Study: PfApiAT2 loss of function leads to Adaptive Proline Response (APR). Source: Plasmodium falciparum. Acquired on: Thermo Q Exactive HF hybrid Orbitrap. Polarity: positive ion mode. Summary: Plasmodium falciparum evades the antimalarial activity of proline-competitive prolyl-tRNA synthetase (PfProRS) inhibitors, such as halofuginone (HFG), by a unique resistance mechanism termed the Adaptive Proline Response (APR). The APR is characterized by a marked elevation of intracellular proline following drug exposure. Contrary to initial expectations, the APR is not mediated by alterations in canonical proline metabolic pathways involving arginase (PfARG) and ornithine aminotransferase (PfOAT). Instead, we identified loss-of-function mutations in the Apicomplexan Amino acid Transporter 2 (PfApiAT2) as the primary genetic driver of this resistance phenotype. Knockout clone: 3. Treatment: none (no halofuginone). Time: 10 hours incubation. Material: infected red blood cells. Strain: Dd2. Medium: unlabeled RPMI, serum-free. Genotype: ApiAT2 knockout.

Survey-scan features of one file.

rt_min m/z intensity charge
8.11 315.017 1.5e6 1
8.11 155.042 1.4e6 -
8.11 343.161 6.6e5 -
8.11 177.024 5.7e5 -
8.11 434.130 5.3e5 -
8.11 381.116 3.1e5 -
8.12 190.024 2.5e6 1
8.12 168.042 1.3e6 -
8.12 171.016 7.2e5 -
8.12 303.129 6.1e5 -
8.12 325.110 5.2e5 -
8.12 281.147 4.8e5 -
8.12 192.999 3.3e5 -
8.12 236.071 4.9e5 -
8.12 426.122 3.8e5 -
8.12 205.998 3.7e5 -
8.12 214.078 3.2e5 -
8.13 88.039 9.6e5 -
8.13 232.095 3.1e5 -
8.13 275.061 1.3e6 1
8.13 291.035 7.1e5 -
8.14 269.053 1.8e6 1
8.14 102.128 1.4e6 -
8.14 356.363 3.9e5 1
8.14 246.144 8.3e5 1
8.14 232.154 5.5e5 -
8.15 284.100 9.9e5 1
8.15 90.977 2.9e5 -
8.15 130.159 2.4e6 -
8.15 302.134 1.4e6 1
8.15 268.126 5.2e5 -
8.16 483.212 2.5e6 1
8.16 177.087 5.0e5 -
8.16 505.194 5.0e5 1
8.16 214.079 4.0e5 -
8.16 246.110 6.6e5 -
8.16 511.201 3.4e5 1
8.17 230.113 6.9e5 -
8.17 297.155 3.3e5 -
8.17 101.071 3.6e5 -
8.17 354.106 3.5e5 -
8.17 214.081 3.3e5 -
8.18 130.159 2.7e6 -
8.18 316.150 2.4e6 1
8.18 305.051 6.7e5 -
8.18 71.068 6.6e5 -
8.18 338.132 4.4e5 -
8.18 200.128 3.1e5 -
8.18 169.058 3.0e6 1
8.18 289.077 1.4e6 -
8.18 268.069 8.3e5 -
8.18 191.040 7.4e5 -
8.18 354.169 5.8e5 -
8.18 243.038 4.6e5 -
8.18 123.081 3.8e5 -
8.18 186.212 2.9e5 -
8.19 134.045 3.1e6 -
8.19 187.071 8.3e5 -
8.19 151.048 5.6e5 -
8.19 84.044 5.2e5 -
8.19 207.014 3.4e5 -
8.19 290.134 2.9e5 -
8.19 152.032 5.2e5 -
8.20 214.100 3.6e5 -
8.20 215.089 3.4e5 -
8.20 90.977 3.0e5 -
8.20 227.064 1.0e6 1
8.20 167.022 3.3e5 -
8.20 249.045 3.0e5 -
8.22 332.075 1.1e6 1
8.22 118.086 6.3e5 -
8.22 285.334 3.7e5 -
8.22 134.118 3.3e5 -
8.22 426.122 2.8e5 -
8.22 354.057 3.5e5 -
8.22 72.081 3.5e5 -
8.23 154.026 2.5e6 -
8.23 284.331 2.2e6 -
8.23 313.053 1.4e6 -
8.23 434.125 1.1e6 -
8.23 164.930 9.3e5 -
8.23 279.993 6.6e5 -
8.23 315.053 6.0e5 -
8.23 417.038 5.4e5 -
8.23 365.066 5.4e5 -
8.23 180.904 3.8e5 -
8.23 250.111 3.4e5 -
8.23 583.125 3.1e5 -
8.23 235.092 2.9e5 -
8.23 450.098 2.8e5 -
8.23 448.076 2.8e5 -
8.24 258.011 9.2e5 -
8.24 271.090 6.5e5 -
8.24 309.035 5.0e5 -
8.24 119.078 2.8e5 -
8.24 142.948 2.0e6 -
8.24 275.097 4.9e5 -
8.24 249.108 2.4e6 -
8.24 412.142 6.0e5 -
8.24 298.083 4.9e5 -
8.24 312.191 4.8e5 -
8.25 191.982 7.3e5 -
8.25 293.072 4.3e5 -
8.25 561.143 3.8e5 -
8.25 71.062 3.4e5 -
8.25 216.096 2.9e5 -
8.25 161.038 1.4e6 -
8.26 158.922 4.0e5 -
8.26 262.907 3.7e5 -
8.26 435.128 3.1e5 -
8.26 385.128 1.1e6 -
8.26 446.080 4.7e5 -
8.26 148.060 3.2e5 -
8.26 407.110 3.2e5 -
8.26 163.071 3.0e5 -
8.27 203.139 2.0e6 -
8.27 227.102 4.2e5 -
8.27 104.107 2.9e6 -
8.28 368.116 8.0e5 -
8.29 116.067 1.8e6 -
8.29 216.093 3.0e5 -
8.29 203.220 3.0e5 -
8.30 90.977 3.3e5 -
8.30 234.108 5.7e5 -
8.31 439.153 1.2e6 1
8.31 247.177 7.7e5 -
8.31 647.235 4.2e5 -
8.31 417.171 1.1e6 -
8.31 230.140 3.2e5 -
8.32 455.127 5.8e5 -
8.32 433.145 3.5e5 -
8.32 403.182 3.4e5 -
8.32 425.206 3.2e5 -
8.32 107.070 4.3e5 -
8.32 116.035 3.9e5 -
8.32 216.096 2.8e5 -
8.32 188.105 2.1e6 -
8.32 186.113 1.1e6 -
8.32 88.039 5.6e5 -
8.33 395.189 4.3e5 -
8.33 122.097 3.8e5 -
8.33 118.123 3.7e5 -
8.34 186.213 5.0e5 -
8.34 206.140 1.7e6 1
8.34 230.096 1.3e6 -
8.34 165.113 7.3e5 -
8.34 146.165 5.6e5 -
8.35 252.077 3.8e5 -
8.36 132.077 1.9e6 -
8.36 268.051 2.0e6 1
8.36 306.129 5.7e5 -
8.36 125.084 4.4e5 -
8.36 214.079 3.6e5 -
8.37 70.065 2.7e6 -
8.37 190.107 8.8e5 -
8.37 248.124 3.8e5 -
8.38 293.207 3.2e5 -
8.38 324.058 5.1e5 -
8.38 186.230 3.3e5 -
8.39 214.100 3.0e5 -
8.40 243.183 2.8e6 -
8.40 245.180 9.4e5 -
8.42 207.207 9.6e5 -
8.42 133.061 3.2e5 -
8.42 244.186 3.6e5 -
8.43 423.317 1.0e6 1
8.43 239.100 5.7e5 -
8.43 329.181 4.8e5 -
8.44 324.116 4.2e5 -
8.45 318.165 4.4e5 -
8.46 136.048 9.5e5 -
8.46 154.058 1.4e6 -
8.46 90.055 6.3e5 -
8.46 263.146 6.1e5 -
8.46 133.074 5.5e5 -
8.46 152.022 4.2e5 -
8.47 343.197 1.4e6 1
8.47 70.065 8.9e5 -
8.49 83.060 4.3e5 -
8.49 186.212 3.8e5 -
8.49 215.088 2.9e5 -
8.51 102.128 2.1e6 -
8.51 75.100 1.1e6 -
8.51 146.165 1.1e6 -
8.52 198.185 2.9e6 -
8.52 163.133 2.1e6 -
8.52 213.048 2.1e6 1
8.52 173.056 2.0e6 -
8.52 253.121 1.5e6 1
8.52 144.982 1.4e6 -
8.52 118.086 1.2e6 -
8.52 156.029 1.1e6 1
8.52 291.077 7.5e5 -
8.52 186.213 5.6e5 -
8.52 235.030 5.5e5 -
8.52 186.214 5.2e5 -
8.52 186.229 4.9e5 -
8.52 277.061 4.8e5 -
8.52 147.076 4.8e5 -
8.52 125.986 4.8e5 -
8.52 114.092 4.6e5 -
8.52 110.024 4.4e5 -
8.52 170.092 4.2e5 1
8.52 229.022 3.4e5 -
8.52 275.103 3.2e5 -
8.52 131.045 3.0e5 -
8.52 187.218 2.9e5 -
8.54 105.111 1.5e6 -
8.54 144.982 1.1e6 -
8.54 70.065 6.9e5 -
8.56 219.145 9.1e5 1
8.56 198.053 7.1e5 1
8.56 182.079 3.1e5 -
8.57 102.128 2.0e6 -
8.57 216.063 1.1e6 -
8.57 118.065 8.7e5 -
8.57 70.065 8.4e5 -
8.57 238.045 2.8e5 -
8.58 123.081 6.4e5 -
8.59 203.102 1.8e6 1
8.60 70.065 6.1e5 -
8.60 270.069 5.0e5 1
8.61 163.123 4.3e5 -
8.61 112.051 5.3e5 -
8.62 248.087 2.4e6 1
8.62 214.100 3.6e5 -
8.64 128.019 1.0e6 -
8.64 75.100 1.1e6 -
8.64 186.981 6.1e5 -
8.64 123.081 6.1e5 -
8.64 161.969 4.7e5 -
8.64 255.101 2.9e5 -
8.65 102.128 2.1e6 -
8.65 145.954 3.2e5 -
8.65 276.155 5.4e5 -
8.65 139.988 5.3e5 -
8.66 184.986 1.7e6 1
8.66 134.045 7.1e5 -
8.66 118.065 8.4e5 -
8.66 143.959 8.3e5 -
8.66 83.060 4.3e5 -
8.66 359.155 8.0e5 -
8.66 140.996 4.8e5 -
8.67 129.020 8.1e5 -
8.67 186.230 4.4e5 -
8.68 262.128 2.2e6 1
8.68 111.010 8.5e5 -
8.68 83.060 4.0e5 -
8.68 124.087 2.0e6 -
8.68 186.212 4.5e5 -
8.68 214.079 3.9e5 -
8.69 112.006 1.5e6 -
8.69 440.138 2.9e5 -
8.70 123.081 6.9e5 -
8.71 102.128 2.0e6 -
8.71 171.043 5.2e5 -
8.71 126.128 2.8e5 -
8.71 210.196 2.9e6 1
8.71 82.537 2.0e6 -
8.71 203.007 1.1e6 1
8.71 179.990 8.6e5 -
8.71 291.976 6.7e5 -
8.71 186.213 5.0e5 -
8.71 293.970 4.5e5 1
8.71 230.140 3.1e5 -
8.72 100.024 6.8e5 -
8.72 94.546 3.8e5 -
8.72 130.023 2.9e5 -
8.72 146.030 1.8e6 1
8.73 94.045 2.9e6 -
8.73 192.062 1.4e6 -
8.73 223.989 1.0e6 -
8.73 123.041 6.3e5 -
8.73 286.958 4.8e5 -
8.73 170.046 4.1e5 1
8.73 95.044 3.7e5 -
8.73 301.150 3.6e5 -
8.73 200.973 3.2e5 -
8.73 316.986 2.8e5 1
8.73 268.960 1.1e6 1
8.73 218.983 6.3e5 1
8.73 111.012 5.7e5 -
8.73 83.536 4.2e5 -
8.73 355.979 4.2e5 -
8.73 288.289 3.1e5 -
8.73 202.144 3.0e5 -
8.73 332.963 2.9e5 -
8.73 239.016 2.8e5 -
8.74 82.537 2.1e6 -
8.74 82.014 1.4e6 -
8.74 412.710 3.9e5 -
8.74 91.542 3.1e5 -
8.75 124.087 1.9e6 -
8.75 102.128 1.8e6 -
8.75 112.006 2.2e6 -
8.75 176.128 9.7e5 -
8.76 129.066 3.2e5 -
8.76 172.133 1.6e6 -
8.76 75.100 9.4e5 -
8.78 276.629 3.3e5 2
8.78 247.634 3.5e5 -
8.79 85.028 3.0e5 -
8.80 130.017 1.5e6 -
8.80 196.181 7.0e5 1
8.80 256.639 1.9e6 2
8.80 124.087 1.5e6 -
8.80 145.049 4.6e5 1
8.80 70.065 4.2e5 -
8.80 186.230 3.6e5 -
8.81 205.120 3.0e5 -
8.82 226.105 4.8e5 -
8.82 384.187 3.4e5 -
8.83 102.128 2.1e6 -
8.83 186.214 4.2e5 -
8.83 404.213 6.9e5 1
8.83 231.097 3.7e5 -
8.85 125.986 8.4e5 -
8.85 124.087 1.5e6 -
8.86 353.219 6.4e5 1
8.87 75.100 8.9e5 -
8.87 116.071 3.1e6 -
8.87 125.986 2.9e6 -
8.87 118.086 2.2e6 -
8.87 102.128 1.9e6 -
8.87 70.065 4.7e5 -
8.87 541.298 3.1e5 1
8.87 368.229 7.3e5 1
8.88 124.087 1.5e6 -
8.88 214.081 4.2e5 -
8.88 252.095 1.6e6 1
8.89 268.069 3.7e5 -
8.89 215.089 2.9e5 -
8.89 148.133 2.9e5 -
8.90 462.232 9.4e5 1
8.91 484.214 2.9e5 1
8.91 116.071 2.6e6 -
8.92 244.129 1.7e6 1
8.93 442.256 3.3e5 1
8.94 186.230 3.9e5 -
8.94 100.112 3.1e5 -
8.95 186.215 4.5e5 -
8.95 177.958 3.6e5 -
8.95 195.968 3.6e5 -
8.96 248.149 4.2e5 -
8.96 232.928 3.9e5 -
8.96 214.917 3.7e5 -
8.96 218.984 3.6e5 -
8.96 168.016 3.2e5 -
8.98 143.997 2.7e6 1
8.98 119.090 1.0e6 -
8.98 118.065 8.4e5 -
8.98 152.947 5.7e5 -
8.98 185.023 4.9e5 -
8.98 200.068 3.6e5 -
8.98 104.107 2.6e6 -
8.98 124.087 1.3e6 -
8.98 184.094 7.8e5 -
8.98 186.213 5.0e5 -
8.98 102.034 2.9e5 -
9.00 124.087 1.3e6 -
9.00 213.123 1.2e6 1
9.00 208.039 5.2e5 -
9.00 164.116 3.5e5 -
9.00 122.547 3.0e5 -
9.01 116.071 2.0e6 -
9.02 131.118 3.1e6 -
9.02 140.068 1.0e6 -
9.02 83.060 4.3e5 -
9.03 189.135 8.9e5 -
9.03 485.199 6.7e5 -
9.05 143.154 3.2e5 -
9.07 118.082 4.6e5 -
9.07 116.071 2.5e6 -
9.07 102.128 2.2e6 -
9.07 124.087 1.3e6 -
9.07 132.121 1.4e6 -
9.07 186.215 3.3e5 -
9.08 84.960 2.0e6 -
9.08 270.144 3.2e5 -
9.09 104.107 2.9e6 -
9.09 70.065 3.1e5 -
9.09 142.948 3.3e5 -
9.10 118.082 1.5e6 -
9.10 84.960 2.0e6 -
9.11 188.074 4.9e5 -
9.11 309.137 7.0e5 -
9.12 303.300 3.7e5 -
9.13 257.147 2.5e6 1
9.13 142.026 1.6e6 -
9.13 119.084 1.0e6 -
9.13 235.165 6.4e5 1
9.13 163.133 2.0e6 -
9.13 102.128 1.9e6 -
9.14 186.230 4.3e5 -
9.15 164.008 3.6e5 -
9.15 265.177 1.1e6 1
9.16 118.083 1.1e6 1
9.16 118.066 8.0e5 -
9.16 255.145 4.8e5 1
9.17 167.013 2.7e6 -
